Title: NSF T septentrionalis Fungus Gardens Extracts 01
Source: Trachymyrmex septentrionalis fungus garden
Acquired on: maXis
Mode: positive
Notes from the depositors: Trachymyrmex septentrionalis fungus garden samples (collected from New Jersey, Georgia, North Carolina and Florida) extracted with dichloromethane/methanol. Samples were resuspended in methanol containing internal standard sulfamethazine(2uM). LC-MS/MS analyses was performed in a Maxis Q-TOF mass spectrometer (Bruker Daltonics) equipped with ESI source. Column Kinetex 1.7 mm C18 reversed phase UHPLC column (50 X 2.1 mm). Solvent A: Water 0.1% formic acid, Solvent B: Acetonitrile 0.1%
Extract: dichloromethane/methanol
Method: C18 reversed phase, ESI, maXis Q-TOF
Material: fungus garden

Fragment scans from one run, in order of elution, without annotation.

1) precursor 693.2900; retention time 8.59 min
mz,intensity
334.1575,10
476.2608,13
503.2442,87
504.2462,39
520.2452,21
547.2311,18
590.2888,8
593.2812,9
606.2874,20
607.2802,13
630.4091,22
659.3527,9
691.3119,100
693.2959,8

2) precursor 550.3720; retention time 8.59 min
mz,intensity
199.1482,10
276.1597,15
299.0572,19
304.1506,26
308.1470,14
333.2246,12
355.0718,25
373.0771,18
378.2259,100
379.2338,24
382.1853,15
434.2903,15
491.4312,11
550.3754,13

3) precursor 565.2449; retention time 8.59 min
mz,intensity
368.1921,8
405.2161,5
452.2191,11
477.2657,13
492.2143,12
503.2481,31
504.2440,13
521.2510,30
522.2629,11
525.2615,5
537.2531,16
538.2479,7
563.4338,8
565.2433,100

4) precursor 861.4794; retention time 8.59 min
mz,intensity
184.0698,10
229.1442,8
273.9664,7
280.2709,18
326.2339,8
358.2007,7
419.1596,9
532.1746,9
583.2114,10
605.2324,13
678.6304,17
834.3782,9
859.5624,9
861.4783,100

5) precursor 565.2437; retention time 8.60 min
mz,intensity
453.2462,5
454.2398,6
477.2675,6
488.2143,6
492.2137,15
493.2611,6
503.2477,26
504.2456,19
521.2587,34
522.2596,9
523.2599,6
537.2518,19
545.2875,7
565.2432,100

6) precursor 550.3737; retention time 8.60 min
mz,intensity
211.0562,20
225.0519,32
235.0286,27
258.1494,22
276.1659,39
304.1593,54
305.1543,24
310.1543,21
332.2202,41
348.0838,19
378.2290,100
491.2837,20
525.1604,22
547.4375,22

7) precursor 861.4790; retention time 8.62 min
mz,intensity
184.0735,13
262.2516,7
269.2277,8
285.0243,7
583.2090,10
584.2351,8
599.5037,7
601.5206,8
605.2499,9
678.6237,8
802.5444,7
804.5324,7
859.4878,10
861.4751,100

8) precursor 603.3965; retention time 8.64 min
mz,intensity
177.1284,11
196.0952,27
242.0947,14
277.2299,12
325.2154,21
334.1381,11
387.2637,13
409.2607,15
413.3474,13
423.2855,14
543.3777,14
544.3713,21
548.3604,12
603.3967,100

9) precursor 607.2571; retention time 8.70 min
mz,intensity
207.0949,11
249.1467,8
274.2001,8
323.1361,11
425.1554,8
498.9082,9
547.2274,44
548.2430,10
576.2441,9
580.2615,8
590.2427,7
592.2225,11
604.5887,8
607.2590,100

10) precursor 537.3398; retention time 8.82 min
mz,intensity
175.0427,15
195.0643,12
211.0802,11
213.0752,51
236.1248,13
249.1111,17
363.1765,15
419.2457,15
421.2445,21
423.2093,17
477.3261,54
535.3177,20
535.3553,17
537.3425,100

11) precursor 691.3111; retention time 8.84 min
mz,intensity
249.1072,16
478.2381,15
549.2532,17
549.4816,21
551.2729,13
577.5228,19
613.2773,35
614.2789,27
641.2792,33
673.3025,54
674.3045,26
675.3386,16
689.4426,16
691.3182,100

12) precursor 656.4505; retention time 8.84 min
mz,intensity
219.1725,100
276.1950,16
459.2124,32
473.2337,49
487.2538,30
505.3404,26
515.2475,41
527.2972,27
547.2819,16
575.2722,39
583.3547,43
639.4283,82
640.4246,34
641.4331,18

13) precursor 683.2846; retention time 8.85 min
mz,intensity
209.0905,17
238.2508,16
253.0723,16
283.1354,16
284.1311,16
339.1545,18
525.3062,17
563.4963,21
565.2536,26
597.2422,45
609.2568,21
651.2628,24
668.6351,18
683.2871,100

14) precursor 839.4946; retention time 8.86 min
mz,intensity
269.1600,10
288.1199,10
576.5229,11
580.2856,13
613.4828,100
614.4815,48
615.4919,20
616.4858,10
667.3680,9
719.4592,29
720.4661,12
778.5381,24
779.5458,14
839.4933,12

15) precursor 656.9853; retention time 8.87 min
mz,intensity
249.1116,15
264.0032,15
291.2080,19
379.2973,16
390.2619,16
427.3109,15
473.2267,15
515.2263,20
531.2416,19
559.2697,16
575.2630,100
583.4224,16
601.2743,27
640.4277,28

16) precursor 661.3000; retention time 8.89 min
mz,intensity
459.2152,41
473.2421,38
487.2483,29
505.3310,21
515.2441,100
516.2524,26
517.2503,18
547.2739,32
563.5118,19
575.2659,83
576.2700,49
601.2759,26
605.2791,19
661.3066,52

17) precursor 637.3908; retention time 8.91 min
mz,intensity
193.0878,9
211.0977,82
213.0952,16
227.0929,7
246.1330,9
465.2509,14
554.4014,8
575.1071,7
576.2559,7
576.3757,20
578.3853,9
635.2730,7
635.3800,7
637.3882,100

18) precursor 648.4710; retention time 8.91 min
mz,intensity
223.0990,48
290.1493,47
332.2130,52
337.1180,52
337.2713,48
449.4130,58
501.0437,49
532.2996,48
568.4207,100
569.4230,67
589.4016,70
591.3622,60
592.4498,51
645.4638,52

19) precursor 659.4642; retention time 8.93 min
mz,intensity
314.2075,56
330.1090,48
332.2042,45
390.2520,56
409.2005,60
452.3390,63
563.3906,50
563.5074,86
564.3679,60
575.2738,100
576.2604,57
617.4260,57
621.4073,76
657.4106,51

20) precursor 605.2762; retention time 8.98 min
mz,intensity
174.9866,3
177.0542,13
232.1273,3
465.3017,3
487.2453,4
494.2992,3
532.2464,6
539.4138,3
542.4030,3
545.2512,7
546.2652,9
577.2826,3
602.4738,3
605.2758,100

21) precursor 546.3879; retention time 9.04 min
mz,intensity
185.0821,65
267.1489,30
283.1591,28
301.2215,27
377.2202,32
378.1852,30
432.2415,34
434.2522,100
435.2581,43
437.2056,32
489.3105,40
490.3321,41
543.4193,62
544.3584,82

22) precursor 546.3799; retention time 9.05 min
mz,intensity
183.0697,8
185.0857,6
227.0935,5
241.1028,6
377.1961,5
429.3322,5
432.2346,13
433.2353,8
434.2545,21
435.2573,7
437.2137,5
490.3089,6
544.3597,7
546.3803,100

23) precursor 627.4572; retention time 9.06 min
mz,intensity
177.0558,20
200.0927,29
234.1459,20
244.1348,20
262.1473,24
266.1425,73
280.1517,25
284.1557,21
288.1212,21
299.0644,20
308.1508,100
309.1552,19
326.1625,21
624.2872,30

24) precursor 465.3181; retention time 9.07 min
mz,intensity
183.0625,6
217.1594,8
223.1255,6
240.0542,9
265.1512,9
270.8736,6
286.0879,6
351.1808,7
352.1886,15
353.1965,36
414.3380,8
438.8669,8
463.2982,14
465.3151,100

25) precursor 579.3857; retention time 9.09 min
mz,intensity
203.1084,11
204.1068,11
244.9792,9
354.1346,11
385.2702,10
426.0394,9
435.1749,8
465.2427,49
466.2474,14
467.2578,14
505.3119,9
517.3529,11
577.3735,53
579.3885,100

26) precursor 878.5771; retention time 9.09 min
mz,intensity
415.1769,100
416.1803,36
471.2345,78
472.2385,22
527.2974,74
528.3019,24
563.2244,39
581.2387,24
582.2479,13
583.3659,12
619.2856,16
675.3661,13
676.3491,14
731.4134,15

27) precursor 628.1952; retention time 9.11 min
mz,intensity
223.0636,41
225.0425,33
267.0008,11
281.0479,12
285.0111,45
286.0114,11
299.0629,51
303.0204,12
355.0714,100
356.0720,32
357.0688,20
359.0262,29
360.0323,13
373.0838,11

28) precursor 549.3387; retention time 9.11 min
mz,intensity
179.1294,15
221.1112,15
317.1805,25
376.1884,33
377.1881,44
429.3019,25
434.2531,23
435.2535,16
438.2244,25
439.2443,15
489.3224,23
546.3952,27
547.3821,84
549.3393,100

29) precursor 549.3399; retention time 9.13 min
mz,intensity
183.0689,47
201.0788,26
206.1103,28
228.1133,31
263.0945,31
323.0728,30
376.1919,27
377.1915,45
434.2489,39
437.2144,39
489.3128,66
546.3725,83
547.3803,49
549.3415,100

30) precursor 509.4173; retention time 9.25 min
mz,intensity
190.0904,27
287.7932,13
379.2800,14
391.3109,9
392.3860,15
401.1483,8
421.2673,11
429.3698,9
471.4166,13
487.3240,9
504.1363,9
507.3677,11
507.4991,9
509.4131,100
